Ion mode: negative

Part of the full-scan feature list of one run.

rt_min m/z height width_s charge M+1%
5.92 100.934 1.4e1 5 - -
5.93 427.154 3.8e1 3 1 34
5.93 883.314 3.5e1 4 - -
5.93 854.333 1.6e1 4 - -
5.93 487.213 1.5e1 4 - -
5.93 684.203 1.1e1 4 - -
5.95 838.320 3.2e1 5 - -
5.95 587.148 3.1e1 4 - -
5.95 521.118 2.8e1 3 - -
5.95 559.300 1.6e1 3 - -
5.95 146.934 1.0e1 10 - -
5.95 869.292 1.0e1 10 - -
5.96 571.248 3.0e1 4 - -
5.96 431.113 1.7e1 4 - -
5.96 807.210 1.6e1 5 - -
5.97 601.258 1.9e1 4 - -
5.98 532.030 3.8e1 3 - -
5.98 1328.416 2.3e1 4 - -
5.99 580.011 2.8e1 6 - -
5.99 1059.085 2.4e1 3 - -
5.99 1126.328 2.1e1 5 - -
5.99 691.955 2.0e1 3 - -
6.00 546.079 5.5e1 4 - -
6.00 959.253 5.2e1 4 - -
6.00 571.031 4.4e1 8 - -
6.00 481.119 4.2e1 4 - -
6.00 226.872 3.1e1 4 - -
6.00 508.088 2.9e1 2 - -
6.00 638.155 1.9e1 3 - -
6.00 1332.459 1.6e1 5 - -
6.00 1027.123 9.1e0 4 - -
6.00 1454.314 5.3e1 2 - -
6.00 1110.372 5.0e1 3 - -
6.00 496.084 4.6e1 7 - -
6.00 179.881 3.5e1 5 - -
6.00 986.235 3.0e1 5 - -
6.00 1016.165 2.5e1 8 - -
6.00 1005.125 2.3e1 4 - -
6.00 1014.133 1.7e1 6 - -
6.00 1156.266 1.5e1 6 - -
6.00 765.378 1.5e1 4 - -
6.01 578.019 6.4e1 6 - -
6.01 993.168 6.2e1 8 - -
6.01 1004.137 5.8e1 4 - -
6.01 984.249 4.9e1 8 - -
6.01 600.969 3.9e1 4 - -
6.01 1017.118 3.9e1 3 - -
6.01 1104.079 2.6e1 6 - -
6.01 1084.444 2.1e1 7 - -
6.01 1283.396 2.0e1 2 - -
6.01 1186.418 1.6e1 5 - -
6.02 611.975 6.8e1 7 - -
6.02 444.093 5.1e1 7 - -
6.02 609.978 4.1e1 6 - -
6.02 521.020 3.7e1 7 - -
6.02 1500.259 3.6e1 4 - -
6.02 259.011 3.4e1 5 - -
6.02 115.920 3.4e1 14 - -
6.02 626.987 3.3e1 5 - -
6.02 152.893 2.7e1 8 - -
6.02 927.197 2.6e1 5 - -
6.02 615.971 2.4e1 6 - -
6.02 449.065 2.4e1 4 - -
6.02 965.241 2.1e1 3 - -
6.02 1077.042 2.0e1 4 - -
6.02 1053.103 2.0e1 6 - -
6.02 701.955 1.4e1 4 - -
6.02 160.843 7.1e0 5 - -
6.03 371.107 7.0e1 2 - -
6.03 341.098 5.4e1 3 - -
6.03 971.223 4.7e1 4 - -
6.03 290.983 4.3e1 5 - -
6.03 1455.277 3.1e1 6 1 110
6.03 572.045 3.0e1 4 - -
6.03 1042.109 2.6e1 6 - -
6.03 1124.331 2.3e1 6 - -
6.03 1021.167 1.4e1 6 - -
6.03 1050.356 1.1e1 3 - -
6.04 248.844 6.4e1 5 - -
6.04 529.023 5.7e1 5 1 34
6.04 1022.125 5.3e1 7 - -
6.04 487.126 3.9e1 4 - -
6.04 1024.136 3.0e1 4 - -
6.04 1105.079 2.8e1 3 - -
6.04 519.304 2.7e1 5 - -
6.04 1051.103 2.0e1 4 - -
6.05 495.100 5.2e1 8 - -
6.05 1492.260 2.5e1 4 - -
6.05 1005.146 2.1e1 4 - -
6.05 428.102 6.3e1 10 - -
6.05 573.022 3.5e1 3 - -
6.05 1124.376 2.8e1 3 - -
6.05 1125.395 1.8e1 5 - -
6.05 372.113 1.5e1 2 - -
6.05 186.855 1.1e1 2 - -
6.05 1328.449 1.0e1 3 - -
6.05 172.832 9.7e0 4 - -
6.06 546.068 6.1e1 5 - -
6.06 481.107 4.9e1 4 - -
6.06 625.005 1.4e1 6 - -
